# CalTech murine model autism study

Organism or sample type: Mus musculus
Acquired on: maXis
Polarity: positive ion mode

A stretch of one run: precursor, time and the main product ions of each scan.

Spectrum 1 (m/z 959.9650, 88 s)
[[959.9664, 100] [957.9729, 32] [707.5659, 16] [743.5507, 15] [643.1662, 14] [772.6199, 14] [356.1201, 14] [712.0734, 13] [265.0937, 12] [452.8951, 12]]

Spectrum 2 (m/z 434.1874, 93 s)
[[434.1867, 100] [169.0919, 24] [183.1075, 14] [416.1861, 11] [126.0555, 11] [186.9926, 11] [358.1868, 11] [128.0921, 10] [143.0799, 9] [200.0657, 9]]

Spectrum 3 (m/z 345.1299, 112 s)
[[345.1275, 100] [284.1154, 12] [327.1150, 10] [302.1270, 9] [259.1171, 5] [343.1844, 5] [257.1038, 4] [132.0459, 4] [319.1378, 4] [326.1826, 4]]

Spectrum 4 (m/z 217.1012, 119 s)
[[144.0791, 100] [173.9837, 37] [199.1200, 23] [130.0822, 21] [174.1000, 18] [171.0443, 16] [193.1062, 16] [117.0567, 16] [119.0407, 16] [209.9768, 15]]

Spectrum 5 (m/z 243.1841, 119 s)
[[243.1811, 100] [102.0904, 43] [123.1161, 28] [178.0632, 17] [173.9837, 16] [182.9812, 15] [128.1092, 13] [152.0131, 13] [225.1379, 13] [126.0527, 11]]

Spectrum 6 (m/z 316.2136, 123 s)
[[316.2102, 100] [216.1222, 31] [199.1424, 26] [308.1838, 20] [159.0615, 17] [201.1220, 17] [189.0901, 11] [156.0728, 9] [228.1854, 8] [159.0978, 8]]

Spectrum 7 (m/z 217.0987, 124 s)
[[144.0815, 100] [176.0685, 12] [129.0517, 9] [157.1099, 9] [98.9779, 8] [207.1186, 8] [166.0877, 8] [184.0067, 8] [195.0179, 8] [87.0401, 7]]

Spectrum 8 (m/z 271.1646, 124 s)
[[271.1658, 100] [178.0874, 9] [134.0971, 8] [225.1177, 7] [225.0849, 7] [107.0484, 6] [248.7228, 6] [126.0971, 6] [166.0448, 6] [227.9708, 6]]

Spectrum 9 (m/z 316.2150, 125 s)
[[277.1255, 100] [307.6823, 56] [171.1485, 41] [231.0760, 37] [298.6782, 30] [302.1196, 29] [259.1176, 28] [308.1769, 27] [86.0963, 26] [284.1163, 26]]

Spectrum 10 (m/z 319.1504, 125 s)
[[319.1507, 100] [277.1314, 92] [302.1247, 40] [275.1649, 38] [231.0765, 37] [173.1262, 18] [259.1183, 17] [203.0768, 16] [201.1236, 15] [299.1693, 14]]

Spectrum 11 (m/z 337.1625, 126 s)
[[234.1228, 100] [335.1437, 29] [327.6505, 26] [156.0807, 26] [315.9757, 21] [162.0573, 20] [176.0806, 19] [247.1514, 18] [222.1030, 18] [293.2982, 18]]

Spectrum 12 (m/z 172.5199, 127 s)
[[148.0375, 100] [161.0139, 75] [116.0502, 49] [170.0188, 46] [139.0169, 32] [149.9402, 29] [162.0523, 28] [147.0149, 26] [113.9636, 25] [161.0588, 19]]

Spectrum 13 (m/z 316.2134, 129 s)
[[316.2155, 100] [298.6790, 38] [227.1767, 29] [309.1882, 25] [156.0827, 22] [314.1700, 21] [116.0688, 20] [173.1267, 19] [110.0699, 18] [132.0999, 18]]

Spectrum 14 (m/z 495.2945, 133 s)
[[495.2946, 100] [466.2615, 10] [86.0951, 9] [225.0872, 8] [155.1178, 7] [467.2723, 5] [475.1776, 5] [493.2083, 5] [493.2557, 5] [493.2824, 5]]

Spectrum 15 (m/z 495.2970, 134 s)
[[495.2939, 100] [466.2686, 16] [225.0909, 11] [155.1186, 10] [253.0862, 10] [467.2751, 7] [493.1758, 6] [421.2095, 6] [492.2404, 6] [493.2538, 5]]

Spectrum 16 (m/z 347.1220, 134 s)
[[347.1199, 100] [345.1793, 38] [206.0841, 35] [311.1025, 29] [301.1217, 24] [223.0882, 24] [327.1639, 23] [214.1167, 20] [329.1121, 20] [120.0755, 18]]

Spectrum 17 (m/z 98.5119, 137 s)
[[87.0033, 100] [96.0091, 28] [82.0542, 22]]

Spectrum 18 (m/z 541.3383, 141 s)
[[541.3391, 100] [191.0688, 33] [377.2543, 10] [248.1278, 10] [458.2640, 8] [539.2382, 8] [538.2614, 7] [155.1137, 6] [507.4875, 6] [120.0784, 6]]

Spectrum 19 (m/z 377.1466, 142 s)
[[243.0887, 100] [375.2215, 50] [120.0786, 45] [218.1200, 41] [150.0587, 36] [129.1029, 36] [159.0937, 35] [256.1012, 35] [187.0900, 33] [375.1543, 32]]

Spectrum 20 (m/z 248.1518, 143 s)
[[248.1509, 100] [225.0891, 61] [229.2005, 27] [155.1184, 17] [226.0943, 17] [119.0500, 8] [230.2051, 8] [112.1125, 7] [156.1202, 6] [177.8824, 5]]

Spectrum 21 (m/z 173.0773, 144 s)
[[146.0604, 100] [173.0754, 36] [113.0831, 10] [128.0454, 10] [149.9462, 10] [137.0517, 9] [149.9605, 9] [150.0144, 9] [127.0405, 9] [168.0172, 9]]

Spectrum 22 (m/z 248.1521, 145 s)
[[248.1530, 100] [225.0906, 50] [229.2002, 26] [155.1197, 18] [226.0911, 11] [119.0479, 11] [113.1151, 7] [240.1401, 6] [154.0819, 5] [179.0839, 5]]

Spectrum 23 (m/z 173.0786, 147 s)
[[173.0791, 100] [146.0557, 32] [149.9386, 19] [150.9698, 17] [111.9815, 15] [143.0565, 10] [133.9216, 10] [145.9588, 10] [116.0736, 8] [127.0388, 8]]

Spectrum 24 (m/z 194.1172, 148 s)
[[194.1154, 100] [120.0813, 51] [133.1016, 32] [102.9513, 9] [117.0872, 9] [146.0621, 9] [131.0861, 8] [133.0603, 8] [143.0539, 7] [166.9997, 7]]

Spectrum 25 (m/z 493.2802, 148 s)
[[493.2795, 100] [265.0859, 24] [225.0876, 10] [229.1970, 8] [251.0717, 8] [129.1398, 8] [119.0480, 7] [155.1214, 7] [491.1700, 7] [266.0929, 7]]

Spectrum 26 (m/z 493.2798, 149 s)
[[493.2807, 100] [265.0839, 18] [251.0684, 12] [155.1163, 7] [464.2530, 6] [229.2031, 6] [214.1913, 6] [322.1497, 5] [266.0864, 4] [237.0956, 4]]

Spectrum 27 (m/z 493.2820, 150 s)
[[493.2804, 100] [265.0865, 25] [266.0911, 7] [129.1412, 5] [119.0478, 5] [464.2533, 5] [229.1998, 4] [419.2126, 4] [155.1155, 4] [214.1873, 4]]

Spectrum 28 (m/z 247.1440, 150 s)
[[247.1430, 100] [120.0571, 30] [132.0817, 23] [112.1105, 22] [175.0665, 17] [225.9922, 16] [155.1125, 15] [210.0943, 15] [100.0744, 13] [238.1006, 13]]

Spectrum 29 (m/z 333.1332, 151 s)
[[149.0601, 100] [297.1107, 93] [201.1233, 48] [173.1258, 36] [315.1259, 28] [205.0858, 26] [215.1438, 25] [316.1626, 24] [280.1054, 20] [331.2547, 20]]

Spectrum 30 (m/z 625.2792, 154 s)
[[622.0285, 100] [207.1118, 22] [623.0334, 17] [235.1072, 12] [621.9725, 10] [407.1550, 10] [201.1178, 9] [540.0012, 8] [286.1433, 8] [247.9249, 8]]

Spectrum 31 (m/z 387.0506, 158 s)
[[387.0503, 100] [239.0014, 72] [220.9898, 46] [351.0313, 32] [121.0630, 25] [195.0062, 16] [221.9940, 16] [224.0679, 14] [86.0964, 14] [385.2324, 14]]

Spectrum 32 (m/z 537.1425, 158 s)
[[241.0383, 100] [223.0260, 65] [389.0856, 60] [371.0773, 49] [205.0148, 38] [390.0927, 16] [372.0829, 15] [187.0046, 15] [259.0506, 14] [274.0907, 10]]

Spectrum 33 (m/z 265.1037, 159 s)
[[265.1023, 100] [241.0399, 18] [223.0308, 13] [186.0215, 10] [263.1136, 10] [164.0783, 9] [230.1227, 9] [242.0378, 9] [118.0848, 8] [124.1113, 8]]

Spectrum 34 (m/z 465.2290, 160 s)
[[465.2255, 100] [120.0795, 65] [230.0765, 19] [202.0817, 16] [313.0688, 15] [463.2619, 15] [116.0701, 14] [262.1223, 14] [263.1297, 14] [234.1267, 13]]

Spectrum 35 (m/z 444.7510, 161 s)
[[444.7507, 100] [143.0805, 60] [390.2212, 42] [442.2527, 38] [242.1512, 30] [204.1326, 26] [433.1035, 26] [443.1392, 25] [115.0860, 24] [147.1152, 24]]

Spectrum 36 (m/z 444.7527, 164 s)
[[442.2739, 100] [444.7493, 57] [115.0852, 34] [425.2505, 33] [159.0880, 30] [443.2388, 25] [373.7151, 22] [228.1467, 22] [206.1132, 21] [202.1164, 18]]

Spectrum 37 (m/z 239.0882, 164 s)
[[239.0906, 100] [194.1065, 10] [195.0913, 9] [178.9993, 9] [217.0440, 8] [170.0608, 8] [123.0486, 8] [220.0914, 8] [155.9730, 7] [161.0884, 7]]

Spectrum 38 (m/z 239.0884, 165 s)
[[239.0896, 100] [209.1121, 9] [78.0038, 8] [195.1237, 7] [221.1119, 7] [165.0591, 6] [113.1332, 6] [195.9619, 5] [212.0222, 5] [86.0968, 5]]

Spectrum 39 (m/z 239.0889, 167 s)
[[239.0889, 100] [173.9829, 13] [116.9869, 9] [141.0894, 7] [155.0659, 7] [217.0582, 7] [176.0224, 6] [148.0785, 6] [221.0933, 5] [114.0520, 5]]

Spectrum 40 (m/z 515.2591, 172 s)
[[515.2566, 100] [248.1646, 37] [251.1206, 37] [120.0796, 27] [104.0517, 24] [468.2160, 23] [147.1107, 21] [268.1061, 21] [86.0964, 21] [344.0718, 20]]

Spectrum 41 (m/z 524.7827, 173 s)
[[524.7809, 100] [136.0745, 59] [199.1400, 46] [425.7123, 41] [344.1826, 33] [426.2111, 28] [171.1553, 28] [130.0661, 26] [360.7081, 18] [522.2515, 18]]

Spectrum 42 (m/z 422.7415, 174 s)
[[201.1218, 100] [422.7429, 51] [88.0397, 25] [86.0955, 23] [351.2194, 17] [421.2152, 16] [202.1253, 16] [360.1931, 15] [318.7811, 13] [358.1610, 13]]

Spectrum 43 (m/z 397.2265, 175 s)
[[173.1271, 100] [397.2241, 67] [201.1225, 51] [86.0951, 28] [90.0546, 23] [129.1031, 16] [202.1268, 16] [339.2046, 13] [226.1209, 12] [391.1909, 12]]

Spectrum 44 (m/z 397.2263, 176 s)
[[173.1261, 100] [201.1222, 65] [397.2209, 45] [244.1330, 44] [90.0540, 43] [86.0949, 39] [233.1655, 35] [129.1015, 32] [304.1696, 27] [339.2108, 23]]

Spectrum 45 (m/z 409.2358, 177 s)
[[409.2367, 100] [120.0786, 22] [86.0961, 15] [189.1234, 15] [191.1163, 15] [217.1352, 10] [233.1636, 9] [129.1006, 8] [219.1104, 8] [209.1059, 7]]

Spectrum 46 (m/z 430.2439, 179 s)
[[430.2436, 100] [216.1205, 56] [271.0595, 44] [428.2037, 33] [428.6751, 16] [137.0606, 15] [197.1707, 14] [411.2328, 14] [428.2593, 14] [405.1962, 13]]

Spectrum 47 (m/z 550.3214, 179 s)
[[526.9905, 100] [550.3243, 66] [338.1700, 43] [527.4932, 31] [213.1596, 24] [526.9333, 21] [201.1030, 19] [174.0977, 18] [129.0718, 15] [155.1198, 15]]

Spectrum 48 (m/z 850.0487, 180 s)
[[807.9986, 100] [850.0509, 60] [809.0078, 35] [213.0891, 12] [675.9681, 12] [629.2022, 12] [563.9844, 12] [279.1048, 11] [239.0935, 11] [602.6580, 10]]

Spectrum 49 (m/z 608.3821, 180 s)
[[608.3811, 100] [89.0599, 35] [133.0873, 29] [591.3515, 23] [288.0939, 18] [338.6858, 14] [169.0956, 14] [316.1986, 13] [115.0764, 12] [484.3150, 12]]

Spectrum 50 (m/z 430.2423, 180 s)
[[216.1223, 100] [430.2446, 82] [173.1276, 40] [159.0672, 32] [226.1202, 31] [159.0747, 31] [353.7107, 29] [131.0826, 26] [86.0943, 26] [129.1011, 21]]

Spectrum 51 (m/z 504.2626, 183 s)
[[132.1006, 100] [504.2685, 91] [195.0872, 89] [438.7169, 81] [255.0666, 73] [439.2103, 48] [403.7006, 37] [357.2163, 27] [501.1891, 24] [164.0698, 21]]

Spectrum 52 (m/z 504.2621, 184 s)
[[357.2138, 100] [439.2147, 91] [195.0866, 73] [132.1011, 72] [86.0972, 70] [255.0655, 52] [438.7074, 50] [502.2329, 36] [120.0789, 34] [502.3185, 31]]

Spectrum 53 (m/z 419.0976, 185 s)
[[419.0977, 100] [353.0602, 36] [383.0685, 29] [329.0591, 26] [359.0777, 18] [353.0242, 16] [311.0492, 16] [337.0627, 15] [299.0573, 14] [313.1790, 14]]

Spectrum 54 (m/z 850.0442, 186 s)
[[808.0033, 100] [850.0451, 27] [808.9965, 20] [211.0634, 10] [675.9730, 9] [453.0450, 8] [772.2953, 6] [452.6955, 6] [609.1178, 6] [491.1212, 6]]

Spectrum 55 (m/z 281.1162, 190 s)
[[281.1162, 100] [86.0969, 24] [263.1058, 19] [161.0618, 16] [190.1164, 16] [264.1037, 15] [133.0678, 15] [107.0488, 13] [262.9870, 11] [217.1208, 11]]

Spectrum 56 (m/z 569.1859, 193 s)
[[533.1593, 100] [515.1522, 56] [569.1934, 51] [431.1328, 35] [551.1707, 35] [497.1425, 32] [401.1197, 28] [107.0479, 27] [86.0951, 24] [407.1067, 22]]

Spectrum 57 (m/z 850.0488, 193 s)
[[808.0056, 100] [850.0474, 28] [808.9976, 11] [675.9719, 8] [720.7106, 8] [317.9373, 8] [848.3044, 7] [138.0531, 7] [276.2460, 7] [407.1413, 7]]

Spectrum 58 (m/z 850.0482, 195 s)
[[807.9981, 100] [850.0471, 38] [780.3530, 12] [254.9665, 11] [369.1718, 10] [486.1768, 10] [371.0515, 8] [687.8156, 8] [319.9274, 8] [471.1295, 8]]

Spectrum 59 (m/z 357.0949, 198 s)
[[357.0980, 100] [246.8781, 22] [297.0734, 22] [320.0833, 19] [355.1398, 17] [126.0519, 17] [264.0543, 17] [242.0368, 16] [165.0929, 16] [355.2247, 16]]

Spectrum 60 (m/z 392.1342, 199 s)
[[357.0945, 100] [297.0804, 61] [120.0786, 54] [86.0972, 35] [261.1610, 33] [227.1736, 32] [311.1018, 25] [373.1989, 23] [144.0824, 23] [279.1679, 23]]

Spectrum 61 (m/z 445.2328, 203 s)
[[445.2276, 100] [267.1682, 51] [250.1454, 42] [137.0587, 34] [179.0685, 15] [385.0334, 11] [251.1453, 10] [121.1019, 9] [154.0658, 9] [169.0922, 9]]

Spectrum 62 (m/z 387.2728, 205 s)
[[205.1310, 100] [385.1477, 31] [206.1340, 18] [178.1201, 11] [293.2130, 6] [385.2230, 5] [341.1775, 5] [205.0727, 5] [354.1625, 5] [129.0493, 4]]

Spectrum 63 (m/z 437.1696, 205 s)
[[437.1668, 100] [378.0931, 59] [420.1412, 29] [379.0976, 19] [366.0994, 19] [435.2040, 17] [181.0538, 15] [403.8486, 14] [428.2199, 13] [435.0774, 13]]

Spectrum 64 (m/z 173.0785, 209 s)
[[173.0785, 100] [150.0162, 28] [138.0697, 21] [151.0206, 20] [167.0175, 16] [130.9913, 15] [132.9258, 13] [150.9661, 12] [144.0782, 10] [139.0192, 10]]

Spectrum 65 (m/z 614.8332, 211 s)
[[614.8323, 100] [245.0722, 25] [310.1812, 20] [458.2983, 19] [612.2487, 15] [217.0756, 15] [244.0889, 14] [603.7580, 14] [381.2227, 14] [589.2827, 13]]

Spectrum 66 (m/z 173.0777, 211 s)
[[173.0778, 100] [150.0136, 22] [132.0037, 20] [167.9544, 19] [149.0015, 15] [139.0179, 11] [149.9373, 11] [155.1040, 11] [131.9516, 11] [161.0687, 11]]

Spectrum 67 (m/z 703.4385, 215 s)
[[703.4353, 100] [227.1761, 53] [588.3728, 39] [326.2440, 36] [199.1813, 23] [279.1294, 16] [263.1395, 15] [362.2105, 14] [589.3873, 14] [327.2507, 13]]

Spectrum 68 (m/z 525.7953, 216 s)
[[525.7942, 100] [118.0847, 31] [523.3705, 31] [159.0778, 21] [205.1181, 20] [347.1448, 19] [160.1167, 19] [467.2484, 17] [156.0728, 16] [524.2905, 14]]

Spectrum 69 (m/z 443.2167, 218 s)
[[177.0542, 100] [443.2207, 69] [267.1653, 39] [235.1520, 14] [441.2167, 13] [117.0326, 13] [230.1247, 12] [354.2780, 12] [441.1670, 11] [238.0800, 11]]

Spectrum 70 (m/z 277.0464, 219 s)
[[277.0444, 100] [155.9700, 15] [197.1429, 14] [233.0439, 11] [146.8997, 10] [239.9226, 9] [101.0599, 8] [273.1083, 6] [275.0516, 6] [170.9970, 6]]

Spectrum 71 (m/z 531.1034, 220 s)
[[277.0488, 100] [120.0825, 18] [124.0483, 16] [521.2444, 16] [278.0500, 14] [401.0680, 13] [456.2536, 13] [255.0673, 13] [123.0445, 12] [433.2501, 12]]

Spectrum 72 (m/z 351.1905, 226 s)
[[182.0805, 100] [164.0694, 72] [136.0754, 30] [124.0739, 14] [183.0848, 9] [165.0740, 9] [349.2694, 4] [137.0802, 4] [145.0498, 4] [126.0890, 4]]

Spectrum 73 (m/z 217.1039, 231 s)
[[217.1035, 100] [160.0994, 14] [150.9643, 12] [189.1303, 12] [176.0226, 11] [91.0518, 11] [97.9544, 10] [133.9506, 10] [132.9564, 9] [126.0935, 8]]

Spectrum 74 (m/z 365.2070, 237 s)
[[238.1070, 100] [166.0871, 23] [319.1697, 21] [239.1088, 17] [148.0773, 16] [150.0560, 11] [164.0708, 10] [291.1660, 10] [231.1538, 9] [301.1515, 8]]

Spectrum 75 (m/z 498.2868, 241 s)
[[184.0722, 100] [480.2775, 52] [126.0215, 47] [161.1353, 20] [496.2642, 19] [123.1178, 19] [405.2383, 19] [437.6551, 15] [161.0703, 15] [130.0869, 15]]

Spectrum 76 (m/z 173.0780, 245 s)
[[173.0802, 100] [131.9352, 11] [155.9749, 10] [125.9893, 9] [149.9394, 8] [149.9639, 7] [150.0138, 6] [147.0396, 5] [132.9606, 4]]

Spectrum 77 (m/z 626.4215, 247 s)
[[626.4202, 100] [623.0303, 13] [199.1811, 10] [227.1753, 9] [311.1992, 8] [608.4333, 8] [624.0242, 7] [513.3378, 6] [312.2056, 6] [342.1389, 6]]

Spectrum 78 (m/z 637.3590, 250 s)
[[467.2366, 100] [591.3153, 83] [466.2334, 77] [468.2456, 67] [592.3171, 46] [469.2570, 34] [637.3672, 32] [283.1421, 24] [344.1779, 24] [634.3100, 24]]

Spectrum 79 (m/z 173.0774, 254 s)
[[173.0760, 100] [168.0160, 13] [167.0172, 13] [125.0721, 11] [167.9440, 11] [168.0730, 11] [168.9786, 10] [167.9866, 10] [86.0951, 9] [131.9248, 9]]

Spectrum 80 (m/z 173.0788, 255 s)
[[173.0781, 100] [132.0038, 27] [150.0152, 12] [164.0611, 11] [169.1033, 11] [148.9799, 9] [90.9456, 7]]

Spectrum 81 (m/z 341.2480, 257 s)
[[341.2501, 100] [145.1030, 19] [135.1149, 19] [213.1621, 17] [159.1167, 14] [119.0841, 12] [163.0686, 11] [195.1144, 9] [309.2450, 9] [339.6894, 9]]

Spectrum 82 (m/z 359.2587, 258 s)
[[341.2430, 100] [359.2561, 62] [342.2438, 32] [231.1382, 26] [107.0486, 19] [357.1306, 17] [281.2296, 17] [159.1153, 16] [187.1604, 14] [223.0508, 13]]

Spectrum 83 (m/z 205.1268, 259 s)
[[205.1232, 100] [163.1145, 25] [181.0010, 16] [144.9810, 13] [161.1339, 13] [181.1262, 13] [158.9760, 13] [193.0147, 11] [141.0639, 10] [187.1170, 10]]

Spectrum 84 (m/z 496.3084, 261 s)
[[496.3110, 100] [414.2982, 33] [478.2934, 24] [209.1341, 12] [432.3151, 9] [335.2346, 8] [415.2979, 7] [227.1435, 7] [353.2470, 7] [185.1322, 6]]

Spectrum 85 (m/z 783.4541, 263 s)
[[439.3557, 100] [421.3522, 93] [457.3643, 34] [423.3659, 33] [187.1445, 32] [403.2520, 27] [615.3928, 25] [590.4109, 23] [185.1344, 22] [135.1186, 22]]

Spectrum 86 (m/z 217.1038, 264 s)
[[217.1047, 100] [173.9836, 13] [187.0517, 10] [194.0314, 8] [134.9902, 6] [176.1488, 5] [176.0198, 4]]

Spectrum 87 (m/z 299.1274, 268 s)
[[281.1154, 100] [133.0634, 76] [299.1244, 68] [107.0491, 67] [263.1050, 36] [145.0643, 21] [282.1210, 19] [239.2410, 11] [253.1248, 11] [164.1259, 9]]

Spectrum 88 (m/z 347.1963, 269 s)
[[347.1957, 100] [301.1472, 27] [257.1635, 24] [345.2477, 23] [327.2274, 16] [228.1323, 13] [245.1328, 12] [328.2421, 11] [283.1443, 11] [302.1549, 11]]

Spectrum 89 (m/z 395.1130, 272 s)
[[395.1107, 100] [165.0173, 37] [259.0572, 36] [107.0483, 26] [177.0569, 24] [375.2553, 21] [359.2660, 21] [374.1319, 21] [242.0586, 20] [393.2642, 20]]

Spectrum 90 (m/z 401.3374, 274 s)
[[401.3373, 100] [365.3221, 19] [223.1680, 18] [366.3055, 16] [399.2774, 16] [348.3005, 15] [354.7104, 12] [166.0784, 12] [383.2050, 10] [115.0740, 10]]

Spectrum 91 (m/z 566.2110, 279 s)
[[543.1977, 100] [445.2261, 86] [427.2142, 50] [446.2280, 34] [544.1961, 29] [525.1827, 28] [545.1974, 16] [428.2166, 15] [353.2458, 12] [409.2076, 11]]

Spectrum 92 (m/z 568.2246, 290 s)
[[545.2066, 100] [527.2023, 49] [411.2178, 43] [429.2300, 39] [447.2407, 36] [393.2066, 28] [528.2014, 19] [509.1876, 12] [546.2211, 12] [448.2416, 10]]

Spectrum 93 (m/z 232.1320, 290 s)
[[204.1014, 100] [189.0807, 31] [175.1008, 23] [217.1109, 18] [133.0667, 15] [86.0951, 14] [148.0749, 14] [151.1491, 12] [176.1063, 11] [132.0797, 11]]

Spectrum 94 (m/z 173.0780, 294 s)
[[173.0774, 100] [132.0122, 20] [133.0046, 16] [128.1054, 16] [90.9023, 15] [154.0849, 11] [84.9606, 11] [149.9302, 10] [167.0393, 9] [168.9729, 9]]

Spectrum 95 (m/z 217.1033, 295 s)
[[217.1070, 100] [154.0750, 18] [135.0819, 15] [148.0685, 11] [131.9754, 10] [171.1466, 10] [183.0290, 10] [173.9795, 8] [199.1308, 8] [177.0080, 8]]

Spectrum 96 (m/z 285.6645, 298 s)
[[260.1480, 100] [224.1258, 95] [215.1220, 89] [242.1346, 82] [251.1375, 82] [272.1515, 64] [206.1134, 50] [233.1290, 48] [236.1360, 33] [263.1484, 27]]

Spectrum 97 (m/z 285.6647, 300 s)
[[233.1272, 100] [224.1263, 95] [215.1210, 77] [251.1382, 74] [260.1453, 60] [242.1330, 48] [263.1508, 37] [272.1513, 33] [274.1555, 26] [161.1329, 24]]

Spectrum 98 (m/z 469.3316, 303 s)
[[469.3347, 100] [191.1778, 45] [467.3181, 33] [149.1340, 28] [233.1528, 25] [173.1354, 22] [189.1263, 21] [187.1447, 20] [189.1637, 18] [171.1176, 18]]

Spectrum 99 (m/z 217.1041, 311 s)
[[217.1019, 100] [180.0908, 13] [158.0802, 10] [107.0824, 8] [95.0487, 6]]

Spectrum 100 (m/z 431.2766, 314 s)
[[431.2719, 100] [429.2113, 29] [373.2744, 24] [429.3087, 20] [429.2675, 18] [414.3078, 18] [317.2460, 17] [253.1975, 17] [153.0519, 16] [233.1591, 16]]

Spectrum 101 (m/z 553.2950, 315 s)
[[553.2958, 100] [85.0265, 13] [527.2035, 11] [331.1887, 8] [130.0838, 7] [187.1494, 7] [447.2433, 7] [164.0372, 6] [429.2314, 6] [144.1036, 6]]

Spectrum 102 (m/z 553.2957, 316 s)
[[553.2958, 100] [527.1903, 20] [331.1898, 17] [447.2367, 15] [175.1455, 12] [183.0683, 11] [161.1337, 11] [411.2219, 11] [147.1118, 11] [119.0855, 10]]

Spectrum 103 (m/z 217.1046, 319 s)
[[217.1060, 100] [126.0548, 12] [173.9780, 11] [155.9700, 10] [181.0998, 10] [116.9176, 7]]

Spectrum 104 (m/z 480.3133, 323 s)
[[462.3034, 100] [335.2344, 83] [463.3060, 80] [444.2883, 53] [426.2853, 42] [75.0266, 41] [235.1484, 31] [253.1930, 26] [307.2367, 23] [281.1822, 23]]

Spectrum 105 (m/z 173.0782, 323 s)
[[173.0772, 100] [143.9974, 17] [145.0719, 16] [114.9517, 12] [163.9667, 12] [149.9406, 11] [134.0563, 10] [155.0878, 7] [157.1047, 7] [131.9331, 5]]

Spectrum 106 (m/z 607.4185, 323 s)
[[457.3658, 100] [439.3575, 89] [289.1578, 65] [421.3454, 61] [133.0488, 45] [229.1345, 36] [293.1806, 36] [207.1754, 36] [274.1292, 35] [175.1436, 33]]

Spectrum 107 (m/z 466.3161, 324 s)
[[466.3215, 100] [85.0284, 28] [123.0441, 22] [119.0863, 19] [203.1756, 18] [171.1166, 17] [305.2018, 15] [426.1759, 14] [306.2209, 14] [83.0498, 13]]

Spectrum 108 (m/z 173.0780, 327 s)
[[173.0783, 100] [149.9388, 31] [114.0950, 16] [111.9774, 13] [167.9475, 11] [97.1023, 9] [130.9857, 7]]

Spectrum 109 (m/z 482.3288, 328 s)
[[482.3235, 100] [464.3152, 52] [446.3091, 44] [319.2406, 21] [75.0255, 20] [175.1142, 17] [215.1824, 15] [251.1839, 15] [131.0871, 14] [187.1409, 13]]

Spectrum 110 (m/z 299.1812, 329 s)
[[299.1813, 100] [131.0843, 8] [297.0658, 8] [137.0566, 7] [258.1531, 7] [257.2392, 7] [283.1752, 5] [240.0813, 5] [167.0063, 5] [104.0750, 5]]

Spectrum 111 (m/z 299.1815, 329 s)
[[299.1821, 100] [235.1611, 13] [223.1708, 12] [273.2080, 11] [242.1385, 11] [130.0605, 10] [179.1504, 10] [283.1801, 9] [297.1739, 9] [163.0951, 8]]

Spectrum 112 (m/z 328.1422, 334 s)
[[298.1302, 100] [328.1416, 59] [299.1360, 27] [268.1188, 25] [287.1232, 24] [310.1263, 23] [238.1111, 22] [202.1000, 17] [309.0916, 16] [201.0820, 13]]

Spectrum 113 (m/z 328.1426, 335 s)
[[328.1410, 100] [310.1306, 59] [298.1276, 37] [259.1144, 34] [268.1180, 33] [303.1620, 31] [246.1257, 20] [257.1181, 17] [229.0974, 14] [287.1352, 13]]

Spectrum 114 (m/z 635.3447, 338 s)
[[589.3017, 100] [464.2174, 38] [590.3023, 32] [123.8865, 25] [465.2232, 23] [333.1823, 21] [587.2712, 17] [392.2003, 15] [466.2369, 14] [406.2076, 14]]

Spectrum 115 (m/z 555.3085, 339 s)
[[555.3079, 100] [357.2690, 14] [189.1585, 12] [552.3597, 9] [413.2309, 8] [337.1176, 8] [441.3531, 7] [120.0784, 7] [243.1448, 7] [338.2322, 7]]

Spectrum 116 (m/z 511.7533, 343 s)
[[500.2461, 100] [500.7494, 51] [481.0858, 33] [161.1343, 14] [501.2557, 13] [253.0450, 12] [279.0435, 11] [253.1923, 10] [491.7256, 9] [170.9901, 9]]

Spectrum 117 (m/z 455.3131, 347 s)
[[455.3105, 100] [437.3057, 43] [121.1014, 39] [453.3241, 31] [123.1135, 30] [189.1643, 27] [175.1474, 23] [173.1309, 22] [201.1668, 20] [245.1828, 20]]

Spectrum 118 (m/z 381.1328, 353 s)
[[287.0899, 100] [181.0500, 59] [275.0914, 42] [381.1319, 36] [107.0477, 36] [288.0937, 23] [163.0367, 16] [285.0743, 15] [139.0399, 14] [165.0181, 13]]
